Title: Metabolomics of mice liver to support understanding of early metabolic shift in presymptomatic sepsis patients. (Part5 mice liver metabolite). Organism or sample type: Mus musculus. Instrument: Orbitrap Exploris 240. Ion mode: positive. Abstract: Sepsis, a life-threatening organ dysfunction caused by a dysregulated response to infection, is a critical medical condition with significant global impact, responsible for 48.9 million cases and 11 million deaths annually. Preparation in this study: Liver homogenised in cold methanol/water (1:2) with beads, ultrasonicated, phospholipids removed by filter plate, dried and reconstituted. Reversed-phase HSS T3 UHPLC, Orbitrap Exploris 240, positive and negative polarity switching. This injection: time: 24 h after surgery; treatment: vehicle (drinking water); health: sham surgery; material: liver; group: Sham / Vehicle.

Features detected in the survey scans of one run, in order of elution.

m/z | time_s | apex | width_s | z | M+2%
84.960 | 430 | 2.1e5 | 101 | - | -
744.751 | 430 | 2.1e5 | 4 | - | -
314.850 | 430 | 1.8e5 | 20 | - | -
149.023 | 430 | 1.7e5 | 10 | - | -
724.398 | 430 | 1.6e5 | 6 | - | -
719.277 | 430 | 1.4e5 | 3 | - | -
97.065 | 430 | 1.3e5 | 28 | - | -
799.962 | 431 | 1.0e6 | 3 | - | -
685.539 | 431 | 7.0e5 | 3 | - | -
959.551 | 431 | 6.5e5 | 3 | - | -
959.350 | 431 | 6.5e5 | 4 | - | -
685.396 | 431 | 6.2e5 | 3 | - | -
599.381 | 431 | 6.0e5 | 3 | - | -
699.679 | 431 | 5.6e5 | 3 | - | -
959.753 | 431 | 5.5e5 | 3 | - | -
799.294 | 431 | 4.6e5 | 3 | - | -
685.825 | 431 | 4.1e5 | 3 | - | -
800.297 | 431 | 3.9e5 | 3 | - | -
811.468 | 431 | 3.5e5 | 3 | - | -
756.418 | 431 | 3.0e5 | 4 | - | -
959.951 | 431 | 2.9e5 | 3 | - | -
659.857 | 431 | 2.8e5 | 3 | - | -
811.635 | 431 | 2.7e5 | 3 | - | -
659.958 | 431 | 2.4e5 | 3 | - | -
733.395 | 431 | 2.2e5 | 3 | - | -
660.057 | 431 | 2.1e5 | 3 | - | -
659.756 | 431 | 2.0e5 | 3 | - | -
354.285 | 431 | 1.4e5 | 171 | - | -
789.875 | 432 | 9.0e5 | 3 | - | -
710.988 | 432 | 8.1e5 | 3 | - | -
711.189 | 432 | 7.8e5 | 3 | - | -
685.682 | 432 | 6.4e5 | 4 | - | -
790.213 | 432 | 6.2e5 | 3 | - | -
840.478 | 432 | 6.0e5 | 3 | - | -
710.888 | 432 | 5.9e5 | 3 | 2 | -
696.390 | 432 | 5.4e5 | 3 | 2 | -
733.061 | 432 | 5.1e5 | 3 | - | -
672.383 | 432 | 4.9e5 | 3 | - | -
959.151 | 432 | 4.7e5 | 3 | - | -
789.650 | 432 | 4.4e5 | 5 | 3 | -
621.394 | 432 | 4.2e5 | 2 | - | -
672.584 | 432 | 4.1e5 | 3 | - | -
732.950 | 432 | 4.0e5 | 3 | 3 | -
839.979 | 432 | 3.4e5 | 5 | 1 | -
716.381 | 432 | 2.7e5 | 3 | - | -
824.443 | 432 | 2.7e5 | 3 | 2 | -
888.489 | 432 | 2.7e5 | 7 | - | -
777.533 | 432 | 2.6e5 | 4 | - | -
687.539 | 432 | 2.4e5 | 4 | - | -
698.745 | 432 | 2.2e5 | 4 | - | -
857.986 | 432 | 9.1e5 | 3 | 2 | -
711.089 | 432 | 8.9e5 | 3 | - | -
789.763 | 432 | 8.4e5 | 3 | 3 | -
711.288 | 432 | 7.5e5 | 3 | - | -
686.791 | 432 | 7.0e5 | 3 | - | -
686.389 | 432 | 5.7e5 | 3 | - | -
840.225 | 432 | 5.4e5 | 3 | 2 | -
733.173 | 432 | 4.4e5 | 3 | - | -
572.493 | 432 | 3.5e5 | 2 | - | -
672.784 | 432 | 3.5e5 | 3 | - | -
643.407 | 432 | 3.4e5 | 3 | - | -
792.540 | 432 | 1.8e5 | 6 | - | -
88.968 | 432 | 1.7e5 | 82 | - | -
139.112 | 432 | 1.2e5 | 3 | - | -
858.236 | 433 | 9.2e5 | 3 | - | -
686.591 | 433 | 8.5e5 | 3 | - | -
686.992 | 433 | 5.2e5 | 3 | - | -
857.736 | 433 | 4.6e5 | 4 | 1 | -
273.167 | 433 | 4.5e5 | 5 | - | -
117.091 | 433 | 2.7e5 | 8 | - | -
207.159 | 433 | 2.3e5 | 5 | - | -
756.628 | 433 | 1.9e5 | 5 | - | -
109.101 | 434 | 4.0e5 | 12 | - | -
197.117 | 434 | 3.2e5 | 5 | - | -
211.133 | 434 | 2.8e5 | 9 | - | -
863.984 | 434 | 1.6e5 | 7 | - | -
709.697 | 434 | 9.5e5 | 4 | - | -
710.126 | 434 | 8.5e5 | 3 | - | -
827.644 | 434 | 5.8e5 | 3 | - | -
121.050 | 434 | 5.5e5 | 3 | - | -
870.993 | 434 | 4.6e5 | 4 | - | -
710.413 | 434 | 3.7e5 | 3 | - | -
101.060 | 434 | 3.6e5 | 6 | - | -
719.845 | 434 | 2.4e5 | 3 | - | -
812.173 | 434 | 2.1e5 | 3 | - | -
831.807 | 434 | 2.0e5 | 3 | - | -
235.154 | 434 | 1.7e5 | 3 | - | -
131.107 | 434 | 1.4e5 | 3 | - | -
322.915 | 434 | 1.3e5 | 33 | - | -
830.314 | 435 | 8.7e5 | 4 | 3 | -
828.645 | 435 | 8.0e5 | 3 | - | -
830.146 | 435 | 7.6e5 | 3 | 3 | -
711.985 | 435 | 6.8e5 | 3 | - | -
127.015 | 435 | 5.2e5 | 3 | - | -
712.130 | 435 | 3.9e5 | 3 | - | -
746.853 | 435 | 3.7e5 | 3 | - | -
871.326 | 435 | 2.7e5 | 3 | - | -
812.026 | 435 | 2.4e5 | 4 | - | -
836.803 | 435 | 1.6e5 | 3 | - | -
236.907 | 435 | 1.6e5 | 25 | - | -
711.843 | 436 | 6.7e5 | 3 | - | -
689.393 | 436 | 5.2e5 | 3 | - | -
689.594 | 436 | 3.5e5 | 3 | - | -
888.162 | 436 | 2.7e5 | 3 | - | -
829.980 | 436 | 2.6e5 | 3 | - | -
870.828 | 436 | 2.1e5 | 3 | 3 | -
173.961 | 436 | 1.5e5 | 19 | - | -
118.979 | 436 | 1.2e5 | 31 | - | -
179.107 | 436 | 1.0e6 | 3 | - | -
151.112 | 436 | 8.2e5 | 3 | - | -
93.070 | 436 | 3.7e5 | 3 | - | -
861.493 | 436 | 3.6e5 | 7 | - | -
181.071 | 436 | 3.3e5 | 3 | - | -
861.740 | 436 | 3.2e5 | 3 | - | -
223.130 | 437 | 5.9e5 | 3 | - | -
171.102 | 437 | 5.6e5 | 3 | - | -
203.128 | 437 | 5.4e5 | 3 | - | -
133.101 | 437 | 4.8e5 | 3 | - | -
202.144 | 437 | 4.4e5 | 3 | - | -
123.117 | 437 | 3.6e5 | 7 | - | -
183.102 | 437 | 3.5e5 | 19 | - | -
164.984 | 437 | 1.6e5 | 29 | - | -
90.977 | 438 | 2.3e5 | 21 | - | -
171.138 | 438 | 2.9e5 | 48 | - | -
185.115 | 439 | 7.8e5 | 3 | - | -
195.138 | 439 | 3.8e5 | 3 | - | -
155.107 | 440 | 7.8e5 | 6 | - | -
195.099 | 440 | 6.8e5 | 3 | - | -
173.117 | 440 | 3.9e5 | 3 | - | -
903.957 | 442 | 9.1e5 | 4 | - | -
903.885 | 442 | 1.1e6 | 3 | - | -
177.127 | 443 | 6.6e5 | 3 | - | -
207.159 | 444 | 1.1e6 | 3 | - | -
783.301 | 444 | 5.8e5 | 3 | 3 | -
758.795 | 444 | 8.0e5 | 5 | - | -
758.416 | 444 | 6.5e5 | 6 | - | -
113.060 | 444 | 3.9e5 | 98 | - | -
919.785 | 445 | 6.1e5 | 3 | - | -
785.025 | 446 | 5.1e5 | 6 | - | -
767.102 | 446 | 7.5e5 | 4 | - | -
826.757 | 448 | 1.1e6 | 5 | - | -
771.435 | 448 | 6.7e5 | 5 | - | -
203.086 | 448 | 6.6e5 | 15 | - | -
768.294 | 448 | 5.3e5 | 9 | - | -
798.281 | 449 | 8.5e5 | 5 | - | -
844.804 | 449 | 7.3e5 | 6 | - | -
771.238 | 450 | 1.0e6 | 3 | - | -
155.107 | 452 | 5.7e5 | 11 | - | -
236.072 | 454 | 1.0e6 | 3 | - | -
151.112 | 454 | 3.9e5 | 6 | - | -
197.152 | 455 | 6.4e5 | 3 | - | -
109.065 | 455 | 5.1e5 | 3 | - | -
83.086 | 455 | 4.4e5 | 3 | - | -
179.143 | 455 | 2.8e5 | 3 | - | -
268.188 | 456 | 8.0e5 | 3 | - | -
236.162 | 456 | 6.5e5 | 3 | - | -
207.138 | 456 | 6.2e5 | 3 | - | -
227.127 | 456 | 2.3e5 | 4 | - | -
225.110 | 457 | 4.9e5 | 3 | - | -
238.178 | 457 | 4.7e5 | 3 | - | -
185.117 | 457 | 3.8e5 | 8 | - | -
170.118 | 457 | 2.5e5 | 13 | - | -
483.304 | 458 | 8.7e5 | 3 | 2 | -
505.317 | 458 | 8.5e5 | 3 | - | -
549.343 | 459 | 6.3e5 | 3 | - | -
527.330 | 459 | 6.1e5 | 3 | - | -
123.080 | 459 | 2.0e5 | 7 | - | -
205.122 | 460 | 7.8e5 | 3 | - | -
241.141 | 460 | 6.1e5 | 3 | - | -
186.149 | 460 | 5.6e5 | 5 | - | -
271.190 | 460 | 2.4e5 | 3 | - | -
130.159 | 460 | 2.3e5 | 6 | - | -
337.116 | 460 | 7.3e5 | 3 | - | -
315.134 | 460 | 7.2e5 | 3 | - | -
187.133 | 460 | 3.3e5 | 3 | - | -
201.149 | 460 | 3.0e5 | 5 | - | -
169.122 | 460 | 2.9e5 | 5 | - | -
311.183 | 460 | 2.4e5 | 5 | - | -
163.075 | 461 | 7.8e5 | 3 | - | -
384.296 | 461 | 5.9e5 | 4 | - | -
367.269 | 461 | 4.6e5 | 3 | - | -
381.298 | 462 | 2.4e5 | 7 | - | -
353.266 | 462 | 2.2e5 | 5 | - | -
123.117 | 463 | 2.2e5 | 33 | - | -
217.122 | 464 | 8.8e5 | 3 | - | -
200.165 | 464 | 4.5e5 | 3 | - | -
199.180 | 465 | 3.6e5 | 6 | - | -
863.746 | 465 | 3.1e5 | 7 | - | -
177.055 | 465 | 1.0e6 | 2 | - | -
242.211 | 465 | 9.0e5 | 3 | - | -
227.212 | 465 | 6.7e5 | 3 | - | -
95.085 | 465 | 5.3e5 | 6 | - | -
246.222 | 465 | 4.4e5 | 3 | - | -
97.101 | 465 | 3.9e5 | 3 | - | -
151.148 | 465 | 3.7e5 | 3 | - | -
289.141 | 465 | 3.6e5 | 5 | - | -
133.101 | 465 | 2.9e5 | 3 | - | -
109.101 | 466 | 1.0e6 | 4 | - | -
255.158 | 467 | 4.9e5 | 7 | - | -
241.178 | 467 | 4.9e5 | 4 | - | -
